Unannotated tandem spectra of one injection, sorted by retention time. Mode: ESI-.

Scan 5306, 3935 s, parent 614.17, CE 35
245.21[67]
329.04[47]
359.43[24]
360.24[38]
381.86[20]
444.18[54]
447.64[58]
485.89[25]
490.08[18]
504.96[24]
560.44[31]
569.41[18]
577.82[27]
586.82[33]
590.99[65]
592.31[84]
596.20[75]
604.71[100]

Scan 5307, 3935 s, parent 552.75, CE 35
203.94[10]
221.85[75]
222.88[4]
440.19[3]
448.26[3]
454.61[7]
456.16[100]
457.29[18]
462.44[3]
468.96[8]
485.13[7]
495.68[3]
506.45[7]
508.23[19]
514.37[18]
516.10[12]
517.26[7]
535.38[3]

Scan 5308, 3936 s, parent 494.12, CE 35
202.96[3]
330.12[3]
398.26[4]
409.07[4]
447.28[19]
448.39[11]
450.89[3]
452.26[3]
455.23[40]
456.27[100]
457.28[66]
458.29[92]
464.43[3]
475.07[7]
475.97[11]
477.51[2]
479.34[3]

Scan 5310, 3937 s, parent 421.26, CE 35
198.73[5]
248.22[5]
325.15[28]
339.30[43]
341.47[10]
343.22[13]
346.33[6]
357.40[88]
359.31[6]
375.02[100]
376.21[10]
376.89[7]
377.78[5]
384.01[18]
385.22[10]
386.50[9]
403.24[24]
404.23[10]

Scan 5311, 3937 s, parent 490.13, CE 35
444.23[4]
452.23[2]
454.26[100]
472.47[2]
473.17[2]

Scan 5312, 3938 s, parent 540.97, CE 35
154.92[4]
371.12[6]
393.05[5]
409.34[9]
431.15[100]
453.13[6]
459.26[21]
478.28[16]
479.26[12]
486.37[3]
494.65[30]
495.54[34]
496.36[5]
505.36[5]
506.17[5]
513.04[3]
522.96[46]
540.95[3]

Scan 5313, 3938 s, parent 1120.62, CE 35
1084.48[51]
1120.75[100]

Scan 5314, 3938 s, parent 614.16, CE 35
202.99[16]
311.31[13]
399.98[34]
451.46[55]
487.18[8]
500.16[49]
552.30[47]
554.22[21]
568.16[14]
569.47[46]
570.50[40]
576.32[68]
593.42[20]
595.48[100]
596.28[50]
599.65[98]
604.82[28]

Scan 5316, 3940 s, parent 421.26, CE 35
325.19[18]
329.37[7]
336.06[5]
339.24[34]
353.15[5]
357.37[100]
358.33[8]
361.31[12]
374.06[5]
375.06[48]
377.18[9]
384.09[5]
385.41[16]
386.39[11]
394.17[7]
403.08[48]
403.91[5]
404.63[5]

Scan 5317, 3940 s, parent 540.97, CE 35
255.01[4]
305.14[7]
371.17[5]
393.25[5]
411.33[8]
419.62[6]
431.23[86]
444.04[6]
449.55[4]
459.11[25]
473.17[11]
476.71[7]
478.99[71]
481.42[5]
495.22[100]
495.86[9]
521.97[6]
523.21[56]

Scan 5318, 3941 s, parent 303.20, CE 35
257.07[2]
285.22[100]
287.29[3]

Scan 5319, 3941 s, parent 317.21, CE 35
255.27[3]
270.91[4]
273.23[2]
299.24[100]
301.25[3]

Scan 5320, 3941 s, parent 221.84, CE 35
167.28[4]
177.02[6]
178.05[6]
185.72[4]
194.11[5]
203.80[100]
205.12[17]
221.95[3]

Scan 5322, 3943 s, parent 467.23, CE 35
153.13[28]
160.72[22]
301.28[20]
370.96[24]
376.00[14]
399.25[27]
403.41[31]
407.09[30]
411.22[27]
420.78[91]
421.49[93]
422.89[43]
431.34[57]
432.28[33]
438.28[25]
448.90[100]
449.59[48]
458.13[48]

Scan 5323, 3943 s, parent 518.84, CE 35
341.21[4]
358.32[7]
386.04[4]
444.48[4]
446.33[20]
455.58[17]
456.46[16]
459.53[9]
472.93[26]
480.31[9]
482.23[100]
483.19[16]
487.41[4]
491.67[6]
500.35[4]
501.04[7]
503.37[6]
518.85[5]

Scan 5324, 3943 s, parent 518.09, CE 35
385.65[4]
422.41[4]
435.54[5]
444.23[7]
446.26[20]
449.93[6]
454.44[15]
455.36[24]
462.40[6]
471.57[23]
472.27[25]
473.63[11]
474.27[10]
475.68[3]
480.26[25]
482.20[100]
499.94[20]
500.68[7]

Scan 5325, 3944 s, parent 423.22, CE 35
183.98[12]
232.38[12]
248.15[12]
311.46[26]
323.18[10]
343.60[25]
351.27[22]
355.01[9]
358.60[39]
359.45[100]
363.29[15]
364.94[17]
376.96[35]
378.13[26]
379.05[25]
387.30[61]
405.36[92]
406.17[9]

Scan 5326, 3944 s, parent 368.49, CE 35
177.27[10]
182.90[4]
204.78[5]
241.27[5]
273.41[11]
274.56[5]
294.09[13]
300.14[6]
309.42[6]
322.10[46]
323.17[9]
325.52[24]
332.06[40]
333.53[18]
334.21[12]
341.18[6]
350.30[100]
351.39[39]

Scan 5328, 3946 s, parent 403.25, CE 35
185.40[6]
191.02[5]
288.88[6]
307.11[5]
310.95[7]
315.36[4]
317.20[8]
318.27[7]
323.47[5]
339.35[88]
341.29[6]
356.56[9]
357.26[100]
359.31[20]
365.19[5]
366.95[14]
368.35[5]
385.20[64]

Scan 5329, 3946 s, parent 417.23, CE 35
290.19[7]
304.36[7]
327.35[5]
333.37[6]
335.40[15]
348.80[13]
353.19[100]
358.05[4]
371.06[84]
372.10[12]
372.99[22]
380.95[9]
382.04[11]
397.08[7]
399.35[44]
400.09[8]
409.37[6]
416.85[5]

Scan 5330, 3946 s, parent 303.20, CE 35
285.22[100]
287.15[5]

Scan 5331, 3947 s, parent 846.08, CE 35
514.17[9]
648.19[10]
701.62[13]
707.61[33]
749.43[30]
782.18[33]
798.30[24]
800.28[37]
802.13[13]
819.18[34]
827.94[100]
836.10[50]

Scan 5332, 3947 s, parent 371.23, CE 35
157.04[4]
185.17[3]
191.96[2]
255.38[4]
284.97[4]
295.37[3]
297.04[7]
299.66[4]
301.48[4]
308.14[3]
311.19[4]
324.98[10]
327.14[8]
335.41[11]
341.34[2]
353.37[100]
354.12[2]
355.26[5]

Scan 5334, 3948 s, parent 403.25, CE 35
271.04[3]
275.05[7]
289.39[8]
293.11[6]
307.02[7]
308.06[4]
313.24[3]
335.11[3]
339.27[43]
341.38[4]
357.28[100]
358.12[5]
365.35[9]
367.07[5]
384.62[7]
385.37[25]
387.44[6]
396.94[6]

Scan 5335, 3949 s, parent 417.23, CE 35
215.24[5]
327.11[6]
333.00[6]
335.05[8]
339.40[5]
343.38[16]
347.33[15]
349.26[12]
353.17[100]
357.30[6]
370.09[11]
371.17[75]
373.11[9]
379.36[10]
381.28[26]
399.07[55]
399.81[11]
403.25[7]

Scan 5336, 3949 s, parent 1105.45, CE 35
751.55[65]
961.65[65]
1082.55[29]
1086.06[100]
1087.37[76]

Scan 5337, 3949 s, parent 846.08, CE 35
515.95[13]
541.80[23]
703.28[15]
712.56[6]
748.91[19]
750.56[7]
762.04[11]
777.39[84]
789.28[29]
800.17[13]
809.90[12]
823.97[29]
827.38[16]
828.04[100]
841.04[26]

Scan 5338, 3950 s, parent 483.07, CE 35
221.93[16]
255.30[32]
297.54[30]
365.15[17]
380.92[28]
399.47[28]
400.34[19]
415.11[21]
421.55[37]
422.87[13]
437.37[59]
438.30[28]
445.47[26]
446.37[60]
447.21[100]
464.53[46]
465.47[80]
474.72[16]

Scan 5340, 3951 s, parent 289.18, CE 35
271.21[100]
273.24[3]

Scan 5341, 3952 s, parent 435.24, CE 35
241.36[12]
305.30[22]
322.14[26]
335.10[18]
339.25[35]
353.54[19]
371.14[60]
377.12[12]
389.10[100]
389.87[16]
397.36[30]
399.27[53]
400.28[30]
408.02[21]
411.90[30]
417.02[81]
417.89[17]
431.38[13]

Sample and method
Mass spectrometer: LTQ-FT (Thermo Fisher Scientific)
This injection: blank or medium control
Dataset: LC-MS analysis of parsley
